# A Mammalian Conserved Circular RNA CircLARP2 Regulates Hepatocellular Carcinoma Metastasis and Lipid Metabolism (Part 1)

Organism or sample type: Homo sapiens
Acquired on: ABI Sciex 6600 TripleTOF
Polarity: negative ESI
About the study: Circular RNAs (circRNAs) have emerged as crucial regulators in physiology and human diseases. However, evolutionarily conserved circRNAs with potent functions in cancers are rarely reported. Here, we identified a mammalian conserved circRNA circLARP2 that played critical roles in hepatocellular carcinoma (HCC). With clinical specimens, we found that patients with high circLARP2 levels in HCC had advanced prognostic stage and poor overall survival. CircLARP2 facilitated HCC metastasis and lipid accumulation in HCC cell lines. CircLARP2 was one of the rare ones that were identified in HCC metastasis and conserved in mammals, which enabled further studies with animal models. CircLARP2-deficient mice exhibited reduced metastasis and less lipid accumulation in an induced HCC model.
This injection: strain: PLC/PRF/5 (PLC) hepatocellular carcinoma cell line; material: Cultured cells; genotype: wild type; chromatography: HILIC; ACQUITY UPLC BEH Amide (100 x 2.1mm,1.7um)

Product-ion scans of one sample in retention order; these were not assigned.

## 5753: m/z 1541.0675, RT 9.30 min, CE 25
#ProductMz;I(rel) (%)
835.5386;100
283.2658;51
419.2567;47
748.5029;29
152.9960;27
747.5012;26
834.5249;26
78.9583;20
281.2494;17
301.9017;17
437.2710;16
420.2569;13
284.2702;13
255.2349;12
1104.4835;11
1164.9958;11
267.0129;10
635.9893;10

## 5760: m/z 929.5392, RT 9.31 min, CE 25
#ProductMz;I(rel) (%)
861.5499;100
281.2509;44
241.0123;26
579.2918;18
417.2435;11
152.9950;8
556.7274;8
751.5060;8
527.5994;7
879.0956;7
662.6783;7
88.0354;6
138.8743;6

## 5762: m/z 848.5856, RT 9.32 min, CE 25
#ProductMz;I(rel) (%)
283.2701;100
327.2346;97
419.2566;71
788.5693;49
747.4998;47
152.9954;45
437.2702;41
78.9581;24
478.3334;20
241.0106;19
321.7636;13
601.4307;13
206.0969;12
96.9694;12

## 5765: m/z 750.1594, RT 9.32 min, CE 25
#ProductMz;I(rel) (%)
255.2337;100
227.2020;97
690.5101;54
303.2344;7
301.2177;5
480.3103;4
452.2815;3
168.0428;3
267.2332;3
434.2688;2
241.2171;1
462.3021;1
466.3284;1
381.1208;1
95.8848;1
224.2366;1
140.9865;1
113.8553;1

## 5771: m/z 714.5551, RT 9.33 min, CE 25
#ProductMz;I(rel) (%)
714.5648;100
168.0428;33
89.0237;22
534.4910;20
101.0236;17
119.0343;16
78.9581;13
113.0237;10
552.5035;10
179.0563;5
169.0457;4
296.2613;4
253.2185;3
280.2667;3
225.2222;3
143.0348;3
255.2333;2
122.9855;2

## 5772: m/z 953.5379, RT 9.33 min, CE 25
#ProductMz;I(rel) (%)
885.5535;100
283.2659;27
241.0127;23
303.2340;23
419.2585;16
581.3173;8
152.9952;7
297.0382;6
325.9341;5
323.7337;4
825.2543;4
223.0009;4
246.0832;4
522.4216;4
95.9273;3

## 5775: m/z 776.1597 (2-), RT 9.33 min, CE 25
#ProductMz;I(rel) (%)
716.5272;100
253.2181;86
255.2339;37
281.2498;31
227.2021;16
480.3116;5
168.0434;3
452.2784;2
224.0705;2

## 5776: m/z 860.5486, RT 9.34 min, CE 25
#ProductMz;I(rel) (%)
309.2813;100
89.0236;89
281.2497;83
152.9951;66
101.0237;61
445.2756;48
179.0563;44
773.5147;42
241.0130;42
113.0236;38
536.5071;32
417.2430;30
119.0345;30
78.9581;28
698.5646;25
161.0454;25
143.0348;22
463.2865;19

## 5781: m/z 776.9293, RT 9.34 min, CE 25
#ProductMz;I(rel) (%)
253.2181;100
255.2338;46
716.5270;33
281.2497;28
227.2021;17
717.5317;10
254.2214;10
480.3137;4
168.0431;4
282.2545;3
256.2376;3
224.0695;2
452.2805;1
228.2055;1
478.2943;1
301.9036;1

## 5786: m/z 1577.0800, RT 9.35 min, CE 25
#ProductMz;I(rel) (%)
112.9849;100
253.2173;9
99.8331;6
77.6241;5
457.7101;5
408.9218;4
119.5474;4
94.9433;4
151.9921;4
189.8459;4
87.9221;4
103.9678;4

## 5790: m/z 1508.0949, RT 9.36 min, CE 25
#ProductMz;I(rel) (%)
716.5267;100
253.2181;95
255.2337;42
281.2496;23
227.2023;12
480.3116;5
776.5491;4
168.0430;3
717.5314;3
478.2961;1
224.0695;1
452.2813;1
78.9582;1

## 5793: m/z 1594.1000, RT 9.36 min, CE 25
#ProductMz;I(rel) (%)
862.5576;100
861.5529;89
281.2494;59
241.0124;28
417.2410;16
282.2526;15
579.2953;14
152.9955;10
78.9582;8
223.0018;6
580.3052;5
418.2461;4
297.0407;3
90.1282;2
327.8248;2
237.1713;2
99.8925;2
242.0163;2

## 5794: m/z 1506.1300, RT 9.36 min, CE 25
#ProductMz;I(rel) (%)
713.5639;100
714.5665;94
168.0429;18
253.2178;13
78.9582;11
255.2328;10
716.5244;10
744.2291;8
883.2839;7
528.6530;7
180.4271;6
300.1268;6
115.8627;6
292.2381;6
248.3740;6
102.6300;5

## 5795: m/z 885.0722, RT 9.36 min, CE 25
#ProductMz;I(rel) (%)
303.2340;100
241.0125;92
283.2653;91
419.2586;44
581.3132;43
152.9955;28
223.0017;23
297.0400;13
78.9580;12
599.3253;9
601.2829;8
259.0232;8
259.2446;6
439.2272;5
315.0517;5
241.0405;4
301.9058;4
437.2675;4

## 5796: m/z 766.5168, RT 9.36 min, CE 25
#ProductMz;I(rel) (%)
303.2339;100
255.2338;62
253.2182;27
480.3121;10
716.5318;8
281.2498;8
168.0426;7
259.2458;7
277.2190;5
301.9522;4
305.2505;4
224.0697;4
227.2034;3
78.9582;2
205.1955;2
749.9121;2
106.8567;1

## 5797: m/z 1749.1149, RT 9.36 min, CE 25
#ProductMz;I(rel) (%)
885.5571;100
861.5528;92
886.5579;88
862.5605;76
241.0130;71
281.2481;61
283.2661;41
303.2335;33
78.9586;19
419.2617;17
152.9940;16
579.2879;15
609.0446;15
267.7617;14
282.2536;13
223.0017;13
180.1155;12
155.8602;12

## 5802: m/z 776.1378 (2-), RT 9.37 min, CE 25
#ProductMz;I(rel) (%)
253.2182;100
716.5269;91
255.2337;38
281.2498;16
227.2022;9
480.3108;7
168.0434;2
255.2029;2
452.2795;1
462.3026;1

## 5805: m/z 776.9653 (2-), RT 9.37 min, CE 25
#ProductMz;I(rel) (%)
253.2181;100
716.5269;65
255.2338;38
717.5298;27
281.2498;17
254.2214;11
227.2019;7
256.2364;5
480.3127;4
168.0428;3
224.0705;2
282.2537;2
481.3132;1
460.2852;1

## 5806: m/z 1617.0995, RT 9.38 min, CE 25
#ProductMz;I(rel) (%)
885.5534;100
303.2340;19
283.2653;18
241.0124;17
419.2580;9
581.3114;8
152.9956;5
78.9582;5
886.5551;4
223.0014;4
297.0388;2
599.3210;2
259.2442;2
601.2812;2
259.0218;1
439.2272;1

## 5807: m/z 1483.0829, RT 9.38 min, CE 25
#ProductMz;I(rel) (%)
255.2342;100
253.2182;64
227.2022;60
717.5327;46
690.5125;42
716.5294;37
691.5179;34
254.2222;23
692.3886;16
256.2377;16
483.7260;16
467.7764;15
337.8534;15

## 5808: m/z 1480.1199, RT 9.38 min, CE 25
#ProductMz;I(rel) (%)
687.5469;100
688.5508;91
253.2185;14
168.0433;13
1349.8785;9
301.9510;8
493.3549;8
716.5315;7
729.7563;7
1062.8992;7
506.7208;6
384.3909;6
78.0644;6

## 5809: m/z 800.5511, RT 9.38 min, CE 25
#ProductMz;I(rel) (%)
277.2183;100
281.2498;61
800.5521;52
740.5281;49
255.2339;36
308.2699;34
307.2655;28
253.2176;26
279.2342;19
283.2421;18
251.2006;17
773.9305;16
743.2968;15
258.1112;14
80.9630;14
188.9700;13

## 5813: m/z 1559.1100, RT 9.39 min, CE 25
#ProductMz;I(rel) (%)
303.2341;100
253.2178;96
255.2335;76
716.5271;52
717.5308;49
766.5463;46
767.5461;44
304.2368;38
254.2210;20
256.2379;20
281.2507;16
480.3113;14
303.2697;9
168.0423;9
481.3156;8
87.8439;7
86.5778;6
633.6547;6

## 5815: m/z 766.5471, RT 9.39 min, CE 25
#ProductMz;I(rel) (%)
303.2340;100
255.2338;52
766.5435;14
480.3115;8
259.2436;7
253.2180;7
168.0430;5
224.0693;3
716.5276;2
205.1963;2
281.2502;2
277.2183;1
78.9582;1

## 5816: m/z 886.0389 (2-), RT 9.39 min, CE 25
#ProductMz;I(rel) (%)
241.0124;100
303.2338;97
283.2654;87
419.2584;55
581.3122;46
152.9955;29
223.0017;21
297.0381;14
582.3184;14
304.2385;13
78.9581;12
284.2687;12
599.3188;11
420.2654;9
439.2272;7
259.2436;7
601.2804;7
259.0210;6

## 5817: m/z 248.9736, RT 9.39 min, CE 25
#ProductMz;I(rel) (%)
248.9740;100
172.9342;1
76.0723;1

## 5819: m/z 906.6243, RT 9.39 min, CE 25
#ProductMz;I(rel) (%)
174.9559;100
146.9608;30
301.9506;12
860.6139;11
571.9473;5
170.0987;4
250.0092;4
81.0155;4

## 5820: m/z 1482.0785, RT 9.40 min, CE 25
#ProductMz;I(rel) (%)
255.2344;100
716.5256;89
227.2012;84
690.5095;80
253.2172;79
688.5486;40
301.9624;36
689.5518;28
546.2520;25
405.7545;23
303.2324;23
302.1935;23
76.0230;20

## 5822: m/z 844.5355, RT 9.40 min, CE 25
#ProductMz;I(rel) (%)
112.9849;100
652.4713;1
651.9322;1
436.6692;1
345.2111;1
104.0861;1

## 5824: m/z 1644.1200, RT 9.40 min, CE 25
#ProductMz;I(rel) (%)
885.5535;100
886.5546;96
241.0128;51
911.5685;45
912.5766;42
283.2654;37
303.2337;35
419.2592;21
78.9582;18
861.5547;18
152.9959;16
862.5510;16
581.3125;13
112.9850;12
304.2381;12
223.0003;11
284.2719;9
582.3214;9
